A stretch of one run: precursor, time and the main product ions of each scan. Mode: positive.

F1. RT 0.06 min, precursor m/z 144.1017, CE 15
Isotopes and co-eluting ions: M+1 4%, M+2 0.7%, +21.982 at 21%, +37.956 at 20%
100.3589 / 281
102.7280 / 312
111.6918 / 562
117.8750 / 544
119.3213 / 263
126.0512 / 456
134.4660 / 386
144.1000 / 1000

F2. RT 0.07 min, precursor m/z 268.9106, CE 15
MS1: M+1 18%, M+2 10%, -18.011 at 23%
108.0960 / 290
132.9044 / 532
132.9946 / 355
136.9338 / 452
150.9414 / 500
150.9991 / 468
160.9256 / 306
190.8668 / 532
192.8737 / 268
192.9102 / 370
196.2502 / 677
197.9489 / 484
200.9268 / 597
210.8505 / 323
212.8839 / 289
222.8964 / 371
226.9118 / 290
250.0374 / 1000

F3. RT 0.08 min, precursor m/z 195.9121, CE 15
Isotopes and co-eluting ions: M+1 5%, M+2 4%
115.0894 / 667
118.9174 / 849
120.9558 / 636
122.9476 / 485
129.0526 / 567
132.9019 / 939
136.9298 / 667
136.9460 / 576
138.9634 / 667
158.9285 / 455
176.8957 / 1000

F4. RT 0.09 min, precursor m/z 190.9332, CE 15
107.0493 / 1000
116.9327 / 782
123.9486 / 255
128.0041 / 364
134.9425 / 582
150.9116 / 327
161.1351 / 436

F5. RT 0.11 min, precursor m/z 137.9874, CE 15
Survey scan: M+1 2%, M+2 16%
100.2533 / 472
102.5624 / 1000
103.0331 / 298
103.8424 / 386
104.2188 / 298
113.3735 / 579
114.2072 / 614
116.4863 / 397
120.1723 / 386
120.2669 / 333
121.7263 / 246
122.2187 / 281
124.4394 / 595
133.1666 / 314

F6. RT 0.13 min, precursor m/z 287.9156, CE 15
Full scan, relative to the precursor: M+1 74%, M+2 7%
111.9044 / 481
139.8796 / 325
156.8869 / 275
166.9305 / 301
167.9149 / 277
192.8707 / 1000
205.0210 / 265
209.8699 / 888
209.8778 / 570
210.8682 / 569
210.8764 / 870
210.8860 / 260
211.8701 / 494
213.8799 / 349
229.8248 / 276
230.9097 / 265
247.8821 / 349
250.9020 / 313

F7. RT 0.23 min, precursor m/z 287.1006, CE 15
111.8900 / 107
132.9054 / 88
133.9050 / 144
156.8979 / 148
173.0309 / 97
191.9247 / 88
192.8707 / 241
194.8681 / 88
202.9211 / 107
202.9484 / 116
209.8730 / 1000
209.8777 / 278
212.8648 / 83
217.8793 / 153
227.8887 / 259
228.8858 / 269
250.8986 / 88
252.8740 / 153

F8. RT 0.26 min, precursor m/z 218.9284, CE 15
101.9550 / 455
118.9227 / 424
128.0640 / 455
130.8890 / 636
132.9010 / 455
133.9140 / 1000
143.1142 / 788
160.0751 / 636
162.1034 / 606
169.9327 / 545
194.1857 / 818
217.0141 / 758

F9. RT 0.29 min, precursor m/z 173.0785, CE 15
100.9328 / 669
117.0579 / 500
117.9297 / 450
127.0519 / 700
144.0798 / 1000

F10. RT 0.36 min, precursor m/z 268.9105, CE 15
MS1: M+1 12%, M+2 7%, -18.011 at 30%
107.0612 / 376
145.8744 / 457
150.9128 / 913
157.0370 / 430
164.9261 / 279
167.0745 / 886
177.8998 / 309
179.0431 / 483
183.0524 / 376
187.9600 / 363
190.8937 / 779
194.9095 / 336
198.0386 / 497
200.9452 / 269
208.9734 / 322
210.8815 / 1000
234.9491 / 792
243.8031 / 282

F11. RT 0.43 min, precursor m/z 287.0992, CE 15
102.9698 / 228
115.9680 / 187
118.9191 / 178
133.9050 / 307
176.8056 / 168
184.9458 / 307
192.8727 / 307
194.8761 / 327
204.0675 / 337
209.8757 / 1000
211.8724 / 366
215.7763 / 901
215.9593 / 376
216.0481 / 218
223.8080 / 218
227.8810 / 921
247.1305 / 188
250.9007 / 188

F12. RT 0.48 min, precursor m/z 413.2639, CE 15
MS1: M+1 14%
148.8508 / 392
160.1779 / 216
201.0401 / 1000
221.2489 / 235
250.8419 / 225
254.0525 / 461
257.7436 / 274
272.1750 / 245
274.9199 / 353
281.8400 / 274
284.9149 / 245
305.8773 / 402
334.7800 / 412
346.3702 / 549
367.3317 / 294
368.8863 / 274
371.2637 / 490
402.1794 / 255

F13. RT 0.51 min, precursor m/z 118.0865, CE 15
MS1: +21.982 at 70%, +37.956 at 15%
118.0866 / 578
118.0907 / 466
118.3176 / 1000

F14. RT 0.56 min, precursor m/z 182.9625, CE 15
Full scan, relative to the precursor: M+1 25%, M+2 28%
107.9610 / 386
108.9643 / 1000
112.0038 / 313
114.1232 / 457
116.9899 / 428
120.9463 / 257
124.9415 / 271
125.0082 / 700
126.9722 / 486
127.9719 / 343
129.0687 / 428
130.9364 / 241
140.9134 / 286
142.9532 / 329
143.0312 / 371
156.9115 / 357
175.1241 / 428
179.0158 / 471

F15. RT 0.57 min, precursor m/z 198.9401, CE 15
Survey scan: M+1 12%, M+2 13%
108.9638 / 1000
109.9633 / 419
110.0744 / 123
110.9599 / 346
112.9239 / 218
114.9534 / 101
116.9866 / 106
118.9671 / 106
124.9397 / 206
126.9387 / 123
135.0291 / 129
138.9715 / 430
140.9187 / 413
142.9495 / 129
154.9602 / 106
158.9294 / 419
170.8835 / 112
175.0726 / 212

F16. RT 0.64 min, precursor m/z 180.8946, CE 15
115.5419 / 215
126.8363 / 1000

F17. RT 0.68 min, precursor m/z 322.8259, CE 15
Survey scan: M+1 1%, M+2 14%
100.0249 / 254
145.0387 / 478
153.0278 / 627
154.0182 / 239
154.0455 / 1000
163.1108 / 269
164.9288 / 328
174.8913 / 403
180.9062 / 433
191.0838 / 343
193.0102 / 299
198.8655 / 358
220.8563 / 224
265.9654 / 343
269.7164 / 284
304.2681 / 254

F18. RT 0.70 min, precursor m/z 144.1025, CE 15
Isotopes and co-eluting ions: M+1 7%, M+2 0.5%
102.0553 / 19
144.1023 / 1000

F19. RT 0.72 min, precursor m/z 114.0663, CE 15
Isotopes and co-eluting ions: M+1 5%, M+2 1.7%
112.5178 / 513
114.0662 / 1000

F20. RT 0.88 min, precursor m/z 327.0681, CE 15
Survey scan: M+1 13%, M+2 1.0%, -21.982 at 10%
115.0064 / 313
124.9940 / 301
136.9337 / 916
137.9375 / 361
144.1010 / 301
150.0550 / 1000
152.0678 / 590
163.9812 / 349
165.0189 / 374
165.0996 / 614
181.0612 / 434
181.0709 / 410
209.0480 / 325
209.0922 / 325
213.0178 / 313
213.0943 / 313
296.1446 / 361
327.0726 / 500

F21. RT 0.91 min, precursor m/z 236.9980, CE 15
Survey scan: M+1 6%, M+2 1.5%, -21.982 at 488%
117.0564 / 522
118.9209 / 441
128.1075 / 1000
132.9874 / 250
150.0938 / 511
154.9036 / 522
161.0726 / 293
174.7985 / 283
177.0755 / 207
179.0848 / 283
181.0857 / 247
184.1275 / 239
192.1064 / 228
194.1202 / 196
196.0972 / 733
197.1409 / 370
204.0647 / 207
223.0645 / 283

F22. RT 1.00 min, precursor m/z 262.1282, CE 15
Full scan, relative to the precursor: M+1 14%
119.0518 / 330
123.0471 / 630
124.0435 / 350
128.0749 / 630
132.0442 / 338
136.0758 / 680
137.0814 / 290
146.0611 / 260
147.0525 / 290
147.9824 / 730
156.0501 / 450
173.0043 / 310
174.0095 / 260
181.9679 / 350
198.9611 / 280
215.1355 / 340
217.0791 / 370
262.1284 / 1000

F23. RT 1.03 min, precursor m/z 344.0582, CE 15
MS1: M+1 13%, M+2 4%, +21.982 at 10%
127.0420 / 535
142.0148 / 591
149.0594 / 944
150.9236 / 578
152.0281 / 578
158.1838 / 578
168.1029 / 591
176.9126 / 549
183.8245 / 831
212.7682 / 1000
215.0151 / 845
239.1093 / 563
257.0562 / 648
281.8767 / 817
300.3465 / 578
301.9811 / 634
315.9443 / 620
344.0584 / 507

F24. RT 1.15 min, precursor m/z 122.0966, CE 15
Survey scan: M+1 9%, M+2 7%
103.0554 / 622
107.0726 / 973
108.0791 / 1000

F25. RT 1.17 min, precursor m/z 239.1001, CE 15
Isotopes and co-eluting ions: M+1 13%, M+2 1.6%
110.0333 / 284
124.0759 / 92
131.9488 / 139
134.0143 / 92
144.1024 / 320
148.1031 / 92
152.9054 / 98
155.1334 / 139
157.9921 / 92
158.0827 / 101
162.0562 / 104
165.0609 / 104
179.0786 / 120
181.0960 / 149
196.0973 / 1000
197.9866 / 149
205.0022 / 133
235.0150 / 146

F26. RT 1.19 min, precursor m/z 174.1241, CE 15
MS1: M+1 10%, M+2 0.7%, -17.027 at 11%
101.0315 / 361
108.8723 / 222
110.9760 / 278
118.9238 / 1000
120.0776 / 620
130.0670 / 486
130.1245 / 347
132.0314 / 319
133.0530 / 278
136.0777 / 681
144.0817 / 722
144.1062 / 444
158.0793 / 264
158.0938 / 403
160.0744 / 222
162.1132 / 222
164.0426 / 264
174.1249 / 871

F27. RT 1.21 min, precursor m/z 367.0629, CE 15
129.0725 / 1000
130.0777 / 583
145.0855 / 400
150.0563 / 500
156.0829 / 745
160.0446 / 519
170.0652 / 500
182.0601 / 560
184.0743 / 667
187.0951 / 750
203.9959 / 714
206.0434 / 929
220.0731 / 536
236.0221 / 548
251.9936 / 417
266.0424 / 512
321.0947 / 405
350.1242 / 417

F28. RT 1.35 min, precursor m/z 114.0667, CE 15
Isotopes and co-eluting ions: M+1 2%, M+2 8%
108.5702 / 659
114.0670 / 1000

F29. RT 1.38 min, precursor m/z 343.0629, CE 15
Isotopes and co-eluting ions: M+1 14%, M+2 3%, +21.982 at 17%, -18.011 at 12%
108.0805 / 833
108.9966 / 513
110.9734 / 474
112.9950 / 423
116.9835 / 436
152.9049 / 1000
156.0102 / 423
166.0900 / 383
167.0358 / 543
177.9732 / 511
201.0422 / 500
202.9890 / 436
232.9559 / 500
237.9331 / 397
246.9437 / 615
263.1048 / 397
326.0345 / 410
343.0619 / 514

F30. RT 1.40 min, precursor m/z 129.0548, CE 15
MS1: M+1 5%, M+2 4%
129.0565 / 1000
129.2236 / 232

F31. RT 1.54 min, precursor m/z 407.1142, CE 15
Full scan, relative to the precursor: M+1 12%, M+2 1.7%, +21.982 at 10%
134.9709 / 130
140.1564 / 140
160.9923 / 130
162.9494 / 158
175.9891 / 140
200.0260 / 126
210.0058 / 149
230.0305 / 153
231.0831 / 1000
236.0892 / 121
254.9813 / 153
259.0116 / 260
287.0527 / 177
290.9784 / 140
303.8032 / 130
321.9473 / 158
358.4040 / 191
407.1102 / 545

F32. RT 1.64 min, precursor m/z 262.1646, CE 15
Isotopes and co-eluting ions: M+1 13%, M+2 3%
102.9816 / 115
102.9973 / 125
104.0083 / 108
117.0280 / 122
126.0549 / 111
129.0775 / 201
134.9762 / 101
139.8800 / 153
144.1013 / 176
172.9502 / 153
179.9639 / 125
193.1395 / 111
198.7840 / 111
203.0605 / 142
205.8663 / 125
244.0849 / 104
259.1240 / 129
262.1647 / 1000

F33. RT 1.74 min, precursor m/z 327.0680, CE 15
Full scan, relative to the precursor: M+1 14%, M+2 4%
124.0505 / 104
149.0463 / 114
194.1034 / 1000
195.1019 / 68
195.1082 / 107
327.0675 / 77

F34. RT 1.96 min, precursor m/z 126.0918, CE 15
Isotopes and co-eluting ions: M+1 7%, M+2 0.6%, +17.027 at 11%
126.0906 / 1000

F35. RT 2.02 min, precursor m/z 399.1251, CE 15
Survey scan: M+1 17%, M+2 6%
153.0230 / 389
154.0557 / 212
164.0731 / 229
175.1484 / 233
207.1011 / 284
209.0814 / 279
223.0800 / 213
223.0950 / 829
224.0685 / 224
224.0927 / 373
224.1262 / 503
225.1112 / 1000
227.1248 / 846
227.1375 / 635
245.0865 / 254
277.1057 / 212
279.1111 / 224
339.0544 / 355

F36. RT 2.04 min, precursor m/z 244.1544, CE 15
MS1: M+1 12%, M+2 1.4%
102.9142 / 483
119.1165 / 672
120.0824 / 374
123.0447 / 286
127.0845 / 286
129.0783 / 615
131.0739 / 439
135.1025 / 536
142.0672 / 286
144.1029 / 1000
159.0995 / 343
185.0781 / 421
185.0835 / 353
186.0902 / 457
214.0843 / 961
214.0906 / 375
228.0645 / 343
244.1520 / 514

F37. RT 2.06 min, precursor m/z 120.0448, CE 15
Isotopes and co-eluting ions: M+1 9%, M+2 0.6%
103.0545 / 1000
120.0445 / 633

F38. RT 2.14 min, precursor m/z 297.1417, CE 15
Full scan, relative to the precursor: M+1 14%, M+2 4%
108.9943 / 180
118.0650 / 197
123.1205 / 189
139.0397 / 184
140.0690 / 218
146.0577 / 356
147.0921 / 1000
169.0594 / 228
175.0853 / 688
175.0950 / 277
207.9751 / 403
211.1569 / 215
237.9848 / 197
240.0892 / 436
242.0996 / 228
257.1595 / 276
272.1686 / 353
272.1738 / 250

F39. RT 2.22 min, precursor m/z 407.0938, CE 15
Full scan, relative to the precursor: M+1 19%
138.0534 / 76
146.0583 / 76
181.0186 / 117
185.0838 / 114
204.0419 / 69
217.0167 / 77
230.0767 / 119
231.0614 / 670
233.0855 / 118
234.0609 / 94
234.1157 / 107
235.0295 / 89
314.3246 / 83
329.0532 / 73
344.8843 / 88
349.1778 / 602
349.1859 / 1000
350.1873 / 271

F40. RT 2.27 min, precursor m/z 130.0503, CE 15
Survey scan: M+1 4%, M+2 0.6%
104.0510 / 564
105.0712 / 791
106.0365 / 355
107.0477 / 371
118.0407 / 645
130.0483 / 1000

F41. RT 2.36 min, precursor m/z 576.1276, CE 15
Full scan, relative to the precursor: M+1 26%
142.0801 / 826
194.0624 / 848
218.0133 / 804
245.0952 / 804
248.1128 / 957
249.1398 / 761
254.0726 / 804
277.0379 / 848
310.1365 / 804
334.0226 / 826
339.0028 / 761
353.9334 / 783
371.0598 / 913
384.0203 / 804
391.1373 / 957
398.8327 / 848
400.1272 / 1000
499.1443 / 826

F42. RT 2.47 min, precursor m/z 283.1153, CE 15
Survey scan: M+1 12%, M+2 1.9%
106.0386 / 100
111.1268 / 128
119.0507 / 208
135.0804 / 106
135.1006 / 118
144.0455 / 118
147.0293 / 128
154.0724 / 168
159.1096 / 121
159.9907 / 106
173.0299 / 121
202.0425 / 106
220.9763 / 106
242.7737 / 137
245.0823 / 115
269.0833 / 121
271.1643 / 103
283.1135 / 1000

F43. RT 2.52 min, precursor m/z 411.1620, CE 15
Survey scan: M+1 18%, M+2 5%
174.0242 / 33
175.1114 / 32
191.0013 / 40
207.0864 / 40
219.0323 / 36
219.9962 / 36
235.1306 / 1000
236.1302 / 81
236.1374 / 38
237.0321 / 44
237.0713 / 46
237.1400 / 40
261.2959 / 34
283.2751 / 32
293.1608 / 42
326.0642 / 32
377.3024 / 32
411.1627 / 114

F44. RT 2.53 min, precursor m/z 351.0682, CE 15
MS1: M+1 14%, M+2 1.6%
120.0831 / 522
135.0453 / 798
137.0330 / 905
150.0560 / 1000
151.0768 / 951
172.9943 / 599
181.0078 / 614
184.0083 / 599
184.7823 / 614
189.0219 / 674
199.0210 / 951
210.0847 / 706
215.1062 / 568
220.1443 / 537
223.0871 / 629
235.0277 / 645
248.0331 / 568
323.1449 / 752

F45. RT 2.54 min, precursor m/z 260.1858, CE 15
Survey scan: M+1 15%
105.0358 / 766
118.9206 / 578
125.0460 / 609
128.0617 / 466
131.0517 / 712
144.9956 / 594
157.0898 / 453
174.0269 / 548
174.0715 / 1000
176.0272 / 578
176.9619 / 719
179.0338 / 531
181.9395 / 562
185.0964 / 656
188.8632 / 531
189.0679 / 781
222.0423 / 688
243.9897 / 453

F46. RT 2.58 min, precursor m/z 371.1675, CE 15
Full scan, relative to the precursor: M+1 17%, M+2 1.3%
119.0863 / 505
123.0428 / 426
124.0056 / 386
130.0669 / 505
171.0472 / 495
178.9989 / 456
189.0542 / 1000
199.0669 / 386
217.0306 / 604
217.0991 / 386
229.9881 / 515
235.1166 / 544
260.1586 / 416
264.0646 / 683
276.0641 / 713
284.1004 / 485
295.1206 / 475
297.1086 / 396

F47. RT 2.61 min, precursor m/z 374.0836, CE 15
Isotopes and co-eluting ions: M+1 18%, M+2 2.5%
101.0589 / 154
121.9947 / 158
145.0627 / 178
148.1084 / 230
169.0549 / 198
198.9242 / 178
201.0145 / 186
219.1002 / 182
241.0623 / 141
242.2202 / 287
287.1472 / 154
294.0756 / 209
295.0767 / 360
354.2927 / 141
356.0711 / 262
356.0796 / 179
361.8872 / 170
374.0859 / 1000

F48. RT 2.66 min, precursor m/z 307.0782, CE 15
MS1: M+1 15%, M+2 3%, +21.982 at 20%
104.0347 / 517
116.0010 / 461
120.0123 / 663
124.9887 / 472
130.0652 / 528
137.9658 / 787
151.0578 / 753
181.0098 / 950
186.1144 / 652
194.7827 / 1000
199.0221 / 573
208.1181 / 483
210.7645 / 494
211.1158 / 506
221.8748 / 472
257.2256 / 528
259.7196 / 686
302.1266 / 540

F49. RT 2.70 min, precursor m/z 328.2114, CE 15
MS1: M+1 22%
105.0357 / 733
121.0658 / 733
126.0927 / 600
130.0637 / 800
132.9733 / 700
153.0299 / 750
172.0061 / 750
187.1141 / 533
209.8757 / 550
232.0262 / 717
249.0284 / 567
253.1130 / 817
257.1309 / 717
268.1410 / 616
288.1587 / 550
291.1207 / 1000
312.1350 / 617
314.1407 / 667

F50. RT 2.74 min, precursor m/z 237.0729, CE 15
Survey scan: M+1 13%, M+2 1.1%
103.0553 / 764
110.9770 / 514
113.9858 / 825
132.8251 / 514
133.0656 / 500
133.0802 / 1000
140.0528 / 750
141.9360 / 500
154.9212 / 639
164.0118 / 556
164.1738 / 639
167.8976 / 556
173.1100 / 500
176.0035 / 528
196.0432 / 861
197.0256 / 597
221.7762 / 569
229.1839 / 639

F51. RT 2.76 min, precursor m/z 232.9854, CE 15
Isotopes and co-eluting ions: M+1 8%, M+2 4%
104.9592 / 685
108.0813 / 1000
115.0573 / 778
135.0040 / 611
135.0819 / 629
145.0654 / 500
153.0274 / 926
158.1102 / 500
162.0913 / 667
165.0692 / 574
177.0854 / 629
188.0723 / 593
192.0269 / 740
197.0392 / 871
199.0782 / 500
200.1839 / 722
216.0654 / 519
232.9870 / 963

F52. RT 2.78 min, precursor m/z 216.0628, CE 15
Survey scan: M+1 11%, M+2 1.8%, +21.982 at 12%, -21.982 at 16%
109.0629 / 373
115.0527 / 463
117.0674 / 537
118.9216 / 821
120.9708 / 517
120.9749 / 573
128.0615 / 1000
135.9834 / 702
136.9331 / 536
144.8594 / 433
157.0665 / 657
157.9956 / 582
158.0746 / 567
160.9674 / 418
170.1109 / 746
172.0754 / 418
182.0234 / 492
200.0339 / 522

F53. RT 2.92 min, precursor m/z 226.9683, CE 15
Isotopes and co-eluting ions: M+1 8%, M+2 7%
105.0692 / 475
115.0568 / 348
116.0641 / 450
128.0618 / 538
130.9276 / 450
131.0533 / 400
139.0055 / 638
147.0148 / 462
147.0264 / 425
147.0571 / 513
147.9852 / 1000
151.0187 / 300
152.0610 / 435
165.0657 / 375
168.0954 / 312
191.0789 / 425
192.0472 / 300
225.0821 / 562

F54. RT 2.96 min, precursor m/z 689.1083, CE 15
291.0871 / 226
299.1855 / 210
418.1844 / 242
426.9808 / 220
440.0509 / 376
597.7504 / 393
602.2997 / 1000
656.8846 / 575
666.4982 / 462
669.9058 / 543
676.9000 / 634
680.1107 / 349
681.3073 / 226
683.9033 / 735
684.0986 / 273
684.1099 / 418
685.2988 / 215
689.0980 / 747

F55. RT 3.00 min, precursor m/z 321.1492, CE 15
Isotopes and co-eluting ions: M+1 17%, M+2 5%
136.1085 / 107
152.9007 / 90
160.0781 / 84
166.0083 / 90
190.9214 / 86
192.0720 / 78
198.0748 / 84
201.1484 / 94
213.0795 / 132
226.1073 / 77
240.8280 / 84
243.0211 / 94
250.9348 / 92
265.1139 / 96
278.3393 / 105
288.2964 / 75
304.2380 / 82
321.1502 / 1000

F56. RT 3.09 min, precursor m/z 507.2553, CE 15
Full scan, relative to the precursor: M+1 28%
132.0343 / 130
135.0453 / 127
141.0710 / 127
185.0378 / 159
187.0069 / 107
272.1091 / 127
280.8246 / 113
308.0295 / 159
312.0521 / 113
312.1266 / 124
316.1117 / 101
328.6951 / 104
333.1697 / 164
344.0202 / 115
372.1052 / 237
384.3765 / 138
504.1328 / 110
507.2565 / 1000

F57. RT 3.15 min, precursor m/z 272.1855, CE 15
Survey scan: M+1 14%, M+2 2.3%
113.9861 / 939
119.0837 / 857
132.0469 / 633
137.0244 / 1000
138.0608 / 673
158.0967 / 592
160.9924 / 694
169.0437 / 796
177.0262 / 755
183.0942 / 673
197.0915 / 633
198.9306 / 918
207.9892 / 959
213.1171 / 571
230.0515 / 673
235.2331 / 816
244.0954 / 735
265.0381 / 694

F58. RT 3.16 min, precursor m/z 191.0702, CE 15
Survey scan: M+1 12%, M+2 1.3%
102.0453 / 601
105.0324 / 441
106.0417 / 481
107.0862 / 412
109.9686 / 561
111.9674 / 421
115.0540 / 682
118.0747 / 1000
120.0827 / 677
133.0281 / 678
133.1032 / 421
142.0764 / 401
147.0836 / 481
151.0592 / 922
154.9761 / 581
158.1063 / 481
175.0394 / 581
178.0779 / 441

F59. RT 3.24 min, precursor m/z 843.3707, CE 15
115.0591 / 138
250.0495 / 95
368.0337 / 112
438.2370 / 109
443.1130 / 97
461.0486 / 103
511.8270 / 163
514.0500 / 166
721.3526 / 97
755.8896 / 109
764.8266 / 109
766.7552 / 163
774.3663 / 143
774.4455 / 103
805.0497 / 100
832.3683 / 140
836.3827 / 186
843.3692 / 1000

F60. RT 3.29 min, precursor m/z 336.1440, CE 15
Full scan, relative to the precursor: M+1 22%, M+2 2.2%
110.9739 / 136
125.0240 / 1000
135.1157 / 172
164.0700 / 122
168.0693 / 190
182.9267 / 136
187.1581 / 159
217.0270 / 150
218.0776 / 150
219.0312 / 131
225.1285 / 163
235.8745 / 136
236.0939 / 204
237.1025 / 245
247.0861 / 122
278.0744 / 163
278.8674 / 204
320.3266 / 122

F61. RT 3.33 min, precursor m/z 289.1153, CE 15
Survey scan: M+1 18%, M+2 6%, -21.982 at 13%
100.1137 / 1000
118.1529 / 778
119.9629 / 792
130.1212 / 698
167.0358 / 665
173.0779 / 603
174.0213 / 603
180.8275 / 619
203.0051 / 635
217.0420 / 793
234.0832 / 714
237.1927 / 730
259.1053 / 968
273.0195 / 635
276.0467 / 683
279.2745 / 841
284.7729 / 683
289.1163 / 616

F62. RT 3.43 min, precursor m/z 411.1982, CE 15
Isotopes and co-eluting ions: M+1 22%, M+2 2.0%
108.0536 / 292
123.0096 / 271
135.1149 / 229
152.0708 / 285
166.0677 / 229
174.0673 / 299
189.0175 / 403
193.0500 / 231
193.1001 / 340
207.0162 / 243
235.1663 / 1000
236.1297 / 285
253.1602 / 243
289.1696 / 403
290.1023 / 271
314.0139 / 271
382.8996 / 257
392.9244 / 243

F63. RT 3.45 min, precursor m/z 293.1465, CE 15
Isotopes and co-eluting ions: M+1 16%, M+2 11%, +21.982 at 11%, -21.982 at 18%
103.0540 / 359
142.0741 / 375
159.9969 / 1000
161.0057 / 375
161.0211 / 734
165.0468 / 391
166.0620 / 406
183.8911 / 391
189.0013 / 391
192.8700 / 531
193.0511 / 389
196.0893 / 453
205.0148 / 406
211.0580 / 500
227.0853 / 453
227.1393 / 391
228.1041 / 422
249.0327 / 500

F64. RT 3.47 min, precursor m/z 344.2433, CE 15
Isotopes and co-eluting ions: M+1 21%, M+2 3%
105.0716 / 843
123.1170 / 608
131.0146 / 402
154.8679 / 372
157.8848 / 637
159.1672 / 1000
171.2102 / 382
188.9844 / 539
189.0036 / 422
196.0946 / 471
214.1309 / 618
242.1065 / 431
253.1070 / 353
275.1764 / 647
287.0913 / 363
300.1783 / 480
324.0135 / 392
344.2403 / 768

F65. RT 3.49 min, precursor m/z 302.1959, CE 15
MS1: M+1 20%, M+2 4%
106.0673 / 561
116.9846 / 329
148.0765 / 427
150.0644 / 390
152.9859 / 439
172.1178 / 415
176.0738 / 427
178.0547 / 476
182.0953 / 354
185.0981 / 476
189.9531 / 511
192.9738 / 354
196.0460 / 390
203.0671 / 354
205.8681 / 451
209.8747 / 988
277.1074 / 342
302.1929 / 1000

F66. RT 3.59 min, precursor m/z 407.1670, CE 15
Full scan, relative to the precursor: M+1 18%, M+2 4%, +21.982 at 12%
155.0844 / 275
163.0602 / 170
166.0591 / 199
169.1004 / 223
175.0406 / 170
203.1087 / 334
217.1247 / 205
231.0823 / 337
231.1006 / 1000
233.1121 / 322
235.0909 / 188
241.0765 / 193
264.1051 / 164
287.6923 / 176
331.1790 / 188
348.0900 / 170
348.1461 / 410
398.9878 / 205

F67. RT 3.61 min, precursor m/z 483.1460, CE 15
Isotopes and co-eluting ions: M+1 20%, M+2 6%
289.1062 / 33
307.1152 / 1000
308.1172 / 184

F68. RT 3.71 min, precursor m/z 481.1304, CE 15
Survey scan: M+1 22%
183.9946 / 261
187.0287 / 281
213.0042 / 288
243.2165 / 455
245.0470 / 261
250.9434 / 301
257.0284 / 335
263.0613 / 462
304.0565 / 415
305.0416 / 847
305.0486 / 485
305.0927 / 660
305.0992 / 1000
306.0976 / 395
307.1159 / 428
323.0681 / 265
461.0814 / 362
464.1086 / 261

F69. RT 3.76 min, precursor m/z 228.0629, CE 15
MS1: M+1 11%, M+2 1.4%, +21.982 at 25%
105.0335 / 614
124.0144 / 614
127.0549 / 614
142.0775 / 659
143.0067 / 523
145.1052 / 545
155.0860 / 864
158.0625 / 659
160.0011 / 886
160.9880 / 591
174.0925 / 705
177.0207 / 614
183.0462 / 545
186.0965 / 1000
187.7859 / 682
187.8172 / 795
187.9918 / 545
214.0527 / 682

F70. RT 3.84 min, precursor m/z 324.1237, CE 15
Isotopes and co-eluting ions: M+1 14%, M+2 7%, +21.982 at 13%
119.0872 / 575
141.0231 / 363
163.0091 / 337
167.0829 / 325
171.9219 / 450
173.0221 / 312
185.9857 / 337
204.0053 / 387
204.8572 / 337
209.8756 / 1000
215.7795 / 325
224.1189 / 400
227.8842 / 450
244.9592 / 312
263.1577 / 350
287.0719 / 575
293.0999 / 350
306.1162 / 350

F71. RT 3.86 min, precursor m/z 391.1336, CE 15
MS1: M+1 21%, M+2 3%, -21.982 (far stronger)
133.9822 / 404
198.8950 / 491
201.1230 / 614
203.0666 / 684
205.1338 / 438
212.0526 / 401
216.1072 / 614
233.0968 / 579
235.8717 / 526
238.1624 / 702
249.1158 / 456
253.0677 / 453
284.2927 / 526
286.8848 / 631
290.8220 / 526
310.9737 / 1000
311.0144 / 404
329.1002 / 579

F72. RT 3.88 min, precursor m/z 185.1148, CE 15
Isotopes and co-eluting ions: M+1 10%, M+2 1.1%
103.0555 / 694
107.0477 / 669
109.0788 / 1000
112.0089 / 455
117.8350 / 837
125.0179 / 526
125.9557 / 620
136.1020 / 813
142.0776 / 455
142.1204 / 622
142.8121 / 407
142.8458 / 383
142.9858 / 813
152.1433 / 407
153.0229 / 622
159.0899 / 550
166.9774 / 407
173.0767 / 622

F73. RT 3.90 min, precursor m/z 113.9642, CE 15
108.4694 / 1000

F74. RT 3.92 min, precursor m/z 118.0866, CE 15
118.0865 / 1000

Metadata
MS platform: Waters SYNAPT G2-S
